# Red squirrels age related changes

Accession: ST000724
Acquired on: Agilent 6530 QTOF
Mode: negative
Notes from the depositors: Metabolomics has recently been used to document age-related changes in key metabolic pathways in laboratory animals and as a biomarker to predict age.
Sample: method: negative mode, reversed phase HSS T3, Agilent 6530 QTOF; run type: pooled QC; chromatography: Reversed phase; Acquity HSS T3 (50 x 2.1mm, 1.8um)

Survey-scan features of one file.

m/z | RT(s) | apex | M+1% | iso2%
863.558 | 1435 | 2.4e3 | - | -
201.889 | 1435 | 2.1e3 | - | -
351.188 | 1435 | 1.9e3 | - | -
788.507 | 1435 | 1.5e3 | 63 | -
164.835 | 1435 | 1.4e3 | - | -
160.842 | 1435 | 4.7e3 | - | -
162.839 | 1435 | 3.7e3 | - | -
165.895 | 1435 | 2.9e3 | - | -
170.871 | 1435 | 2.8e3 | - | -
205.840 | 1435 | 2.5e3 | - | -
132.937 | 1435 | 2.4e3 | - | -
172.868 | 1435 | 2.1e3 | - | -
386.234 | 1435 | 1.5e3 | - | -
203.885 | 1435 | 1.4e3 | - | -
173.925 | 1436 | 7.9e3 | - | -
174.956 | 1436 | 5.2e3 | - | -
916.530 | 1436 | 4.3e3 | 59 | 18
132.869 | 1436 | 2.9e3 | - | -
180.972 | 1436 | 2.5e3 | - | -
207.836 | 1436 | 2.3e3 | - | -
242.944 | 1436 | 2.2e3 | - | -
179.056 | 1436 | 1.9e3 | - | -
386.237 | 1436 | 1.5e3 | - | -
916.537 | 1436 | 4.1e3 | 61 | 19
838.516 | 1436 | 3.7e3 | 57 | 51
764.516 | 1436 | 2.7e3 | 49 | 43
121.905 | 1436 | 2.0e3 | - | -
180.899 | 1436 | 1.6e3 | - | -
734.536 | 1437 | 7.6e3 | 39 | 49
565.370 | 1437 | 5.1e3 | 42 | 49
203.972 | 1437 | 3.1e3 | - | -
842.519 | 1437 | 2.7e3 | 52 | -
668.583 | 1437 | 1.3e3 | - | -
136.862 | 1437 | 1.3e3 | - | -
129.936 | 1437 | 7.1e3 | - | -
173.958 | 1437 | 6.0e3 | - | -
362.946 | 1437 | 5.9e3 | 36 | 13
348.948 | 1437 | 3.6e3 | - | -
910.496 | 1437 | 1.6e3 | 61 | -
544.447 | 1437 | 1.4e3 | 42 | 49
334.951 | 1437 | 1.4e3 | - | -
554.479 | 1437 | 1.3e3 | 50 | -
376.927 | 1438 | 2.0e3 | - | -
786.535 | 1438 | 5.5e3 | 44 | 19
171.949 | 1438 | 1.4e3 | - | -
759.564 | 1439 | 1.4e3 | - | -
736.496 | 1440 | 3.9e3 | 45 | -
954.507 | 1440 | 2.5e3 | 49 | -
882.504 | 1440 | 4.4e3 | 55 | 52
960.519 | 1441 | 6.3e3 | 60 | 21
145.928 | 1441 | 1.5e3 | - | -
164.925 | 1441 | 1.3e3 | - | -
950.492 | 1441 | 2.2e3 | - | -
428.187 | 1441 | 1.8e3 | 44 | -
171.945 | 1441 | 1.5e3 | - | -
215.957 | 1441 | 1.4e3 | - | -
231.931 | 1442 | 4.6e3 | - | -
898.562 | 1443 | 4.4e3 | 56 | 28
869.535 | 1443 | 2.3e3 | - | -
936.519 | 1443 | 1.8e3 | - | -
802.551 | 1443 | 3.9e3 | 32 | -
791.526 | 1443 | 2.0e3 | - | -
951.526 | 1443 | 1.5e3 | - | -
888.554 | 1443 | 1.4e3 | - | -
883.540 | 1444 | 5.4e3 | 48 | -
873.513 | 1444 | 1.7e3 | - | -
945.508 | 1444 | 1.4e3 | 58 | -
877.527 | 1444 | 2.7e3 | - | -
836.542 | 1444 | 2.1e3 | 55 | -
580.494 | 1445 | 3.0e3 | 46 | -
459.347 | 1445 | 2.8e3 | 42 | -
581.493 | 1445 | 1.3e3 | - | -
833.516 | 1445 | 5.4e3 | 55 | 25
820.567 | 1445 | 2.2e3 | - | -
501.450 | 1445 | 1.6e3 | - | -
878.534 | 1446 | 1.3e3 | 44 | -
687.543 | 1446 | 2.5e3 | 45 | 13
863.558 | 1446 | 2.2e3 | - | -
507.273 | 1446 | 2.1e3 | 37 | -
805.527 | 1447 | 4.0e3 | - | -
653.584 | 1447 | 3.9e3 | 51 | -
895.500 | 1447 | 1.3e3 | - | -
786.509 | 1447 | 3.3e3 | 54 | -
864.540 | 1447 | 2.1e3 | 65 | 43
643.553 | 1447 | 1.9e3 | 61 | -
681.529 | 1447 | 1.3e3 | 50 | -
945.515 | 1447 | 1.2e3 | - | -
942.543 | 1448 | 2.5e3 | 61 | 19
163.898 | 1448 | 1.4e3 | - | -
134.868 | 1448 | 2.4e3 | - | -
880.534 | 1448 | 2.0e3 | - | -
746.576 | 1448 | 1.5e3 | - | -
590.490 | 1449 | 4.4e3 | 44 | 43
986.535 | 1449 | 3.6e3 | 54 | -
710.594 | 1449 | 2.8e3 | 58 | -
362.946 | 1449 | 2.1e3 | 37 | -
348.943 | 1449 | 1.6e3 | - | -
908.518 | 1449 | 2.6e3 | 60 | 47
980.517 | 1449 | 1.4e3 | 63 | -
595.378 | 1450 | 2.2e3 | 31 | 43
856.535 | 1450 | 1.5e3 | - | -
778.520 | 1450 | 1.7e3 | - | -
491.359 | 1451 | 7.9e3 | 36 | 16
598.507 | 1451 | 2.2e3 | 44 | -
512.282 | 1451 | 2.9e3 | - | -
568.495 | 1452 | 4.4e3 | 45 | -
385.332 | 1452 | 2.2e3 | 27 | -
559.472 | 1452 | 1.5e3 | 47 | -
781.584 | 1452 | 5.8e3 | 56 | 55
700.492 | 1452 | 1.5e3 | - | -
485.258 | 1452 | 1.4e3 | - | -
701.641 | 1452 | 1.3e3 | 36 | -
685.527 | 1453 | 1.5e3 | - | -
801.892 | 1453 | 1.3e3 | - | -
720.501 | 1454 | 3.3e3 | 62 | -
787.535 | 1454 | 1.3e3 | - | -
806.505 | 1454 | 2.0e3 | 44 | -
936.521 | 1456 | 2.4e3 | 47 | -
858.516 | 1456 | 2.2e3 | 53 | 40
841.559 | 1456 | 1.8e3 | - | -
842.552 | 1456 | 1.3e3 | 35 | -
937.514 | 1456 | 1.3e3 | - | -
838.560 | 1456 | 2.2e3 | 55 | -
226.978 | 1456 | 1.5e3 | - | -
119.908 | 1456 | 1.4e3 | - | -
363.948 | 1456 | 1.3e3 | - | -
365.342 | 1457 | 6.5e3 | 23 | -
962.535 | 1457 | 3.8e3 | 53 | 21
362.946 | 1457 | 3.0e3 | - | -
538.297 | 1457 | 2.5e3 | - | -
900.574 | 1457 | 2.0e3 | 58 | 33
844.537 | 1457 | 1.9e3 | 58 | -
433.329 | 1457 | 1.8e3 | 26 | -
513.282 | 1457 | 1.4e3 | - | -
494.273 | 1457 | 1.3e3 | 49 | -
884.520 | 1457 | 2.5e3 | - | -
134.865 | 1457 | 2.4e3 | - | -
163.897 | 1457 | 2.2e3 | - | -
348.948 | 1457 | 1.7e3 | - | -
956.518 | 1457 | 1.6e3 | 61 | -
912.511 | 1457 | 1.5e3 | - | -
171.947 | 1457 | 1.5e3 | - | -
115.956 | 1457 | 1.3e3 | - | -
810.565 | 1458 | 1.6e3 | 52 | -
767.529 | 1458 | 1.3e3 | 62 | -
741.541 | 1458 | 1.7e3 | - | -
814.560 | 1459 | 6.0e3 | 51 | -
740.527 | 1460 | 3.9e3 | - | -
147.927 | 1460 | 1.2e3 | - | -
732.499 | 1460 | 2.6e3 | 52 | -
908.521 | 1461 | 1.7e3 | 54 | -
866.555 | 1461 | 1.4e3 | 72 | 79
944.561 | 1461 | 1.7e3 | 61 | -
698.911 | 1461 | 1.6e3 | - | -
986.535 | 1461 | 1.6e3 | 74 | 36
171.945 | 1461 | 1.4e3 | - | -
704.524 | 1462 | 1.9e3 | - | -
555.441 | 1463 | 1.4e3 | 42 | -
720.500 | 1463 | 1.8e3 | 36 | -
912.510 | 1464 | 1.8e3 | 58 | 36
708.498 | 1465 | 5.4e3 | 44 | -
773.539 | 1467 | 2.1e3 | 51 | -
305.180 | 1468 | 1.4e3 | - | -
684.496 | 1468 | 1.3e3 | - | -
619.428 | 1469 | 1.9e3 | 37 | -
806.568 | 1469 | 1.8e3 | - | -
609.397 | 1469 | 1.2e3 | 46 | -
572.482 | 1469 | 6.9e3 | 43 | 45
782.499 | 1469 | 1.3e3 | 44 | -
726.511 | 1470 | 4.5e3 | 44 | -
888.533 | 1470 | 1.9e3 | - | -
814.561 | 1470 | 7.7e3 | 47 | 32
788.974 | 1470 | 2.8e3 | 29 | -
173.927 | 1471 | 7.3e3 | - | -
836.581 | 1471 | 3.6e3 | 51 | 19
706.539 | 1471 | 2.1e3 | 43 | -
439.417 | 1471 | 1.7e3 | - | -
147.927 | 1471 | 1.4e3 | - | -
860.526 | 1471 | 1.4e3 | - | -
102.935 | 1471 | 1.3e3 | - | -
920.563 | 1472 | 7.9e3 | 50 | 20
353.342 | 1472 | 4.1e3 | 25 | -
710.514 | 1472 | 3.5e3 | 42 | 21
129.936 | 1472 | 6.4e3 | - | -
218.952 | 1472 | 1.7e3 | - | -
421.326 | 1472 | 1.3e3 | - | -
776.527 | 1473 | 3.8e3 | 49 | -
912.462 | 1473 | 1.6e3 | - | -
812.581 | 1473 | 1.3e3 | - | -
790.555 | 1474 | 5.5e3 | 42 | -
752.640 | 1474 | 1.4e3 | 76 | -
725.533 | 1475 | 2.3e3 | - | -
834.561 | 1478 | 2.0e3 | - | -
180.973 | 1478 | 1.2e3 | - | -
964.550 | 1478 | 1.5e3 | 69 | -
473.401 | 1480 | 4.3e3 | 32 | -
526.276 | 1480 | 3.7e3 | - | -
519.406 | 1480 | 2.0e3 | 27 | -
118.925 | 1480 | 1.3e3 | - | -
421.227 | 1480 | 8.6e3 | 21 | 9
